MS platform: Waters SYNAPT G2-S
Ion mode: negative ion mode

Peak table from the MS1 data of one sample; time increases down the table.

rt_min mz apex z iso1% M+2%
13.79 283.265 3.5e2 - - -
13.81 207.931 9.1e2 - - -
13.81 320.890 3.7e2 - - -
13.82 145.930 3.9e3 - - -
13.82 352.854 9.7e2 - - -
13.82 143.936 4.0e2 - - -
13.82 154.893 3.3e2 - - -
13.84 239.903 2.0e3 - - -
13.84 153.903 4.7e2 - - -
13.84 310.870 4.6e2 - - -
13.86 309.870 6.0e2 - - -
13.87 241.883 1.9e3 - - -
13.87 168.890 1.0e3 - - -
13.87 136.922 4.8e2 - - -
13.87 151.887 4.8e2 - - -
13.89 248.846 5.4e2 - - -
13.89 133.930 4.1e2 - - -
13.91 315.827 8.9e2 1 18 -
13.91 226.918 6.0e2 - - -
13.91 365.809 5.9e2 - - -
13.94 185.885 3.7e2 - - -
13.94 332.861 3.3e2 - - -
13.95 356.832 3.7e2 - - -
13.97 358.810 5.8e2 - - -
13.97 213.888 5.0e2 - - -
13.97 377.798 3.7e2 - - -
13.97 381.834 3.6e2 - - -
14.02 197.892 1.1e3 - - -
14.02 278.880 7.3e2 - - -
14.02 247.855 3.5e2 - - -
14.06 247.839 2.0e3 - - -
14.07 270.829 1.0e3 - - -
14.07 389.770 4.1e2 - - -
14.09 272.828 4.8e2 - - -
14.12 221.844 4.6e2 - - -
14.12 283.262 3.9e2 - - -
14.14 291.865 8.1e2 - - -
14.15 330.841 4.0e2 - - -
14.19 216.909 1.5e3 - - -
14.19 219.846 7.1e2 - - -
14.21 232.874 6.2e2 - - -
14.21 367.787 3.4e2 - - -
14.22 389.773 4.4e2 - - -
14.26 322.844 4.0e2 - - -
14.27 254.857 1.1e3 - - -
14.27 238.891 5.4e2 - - -
14.35 168.891 5.2e2 - - -
14.46 133.931 3.4e2 - - -
14.67 283.264 3.4e2 - - -
14.77 168.890 5.2e2 - - -
14.82 207.932 3.4e2 - - -
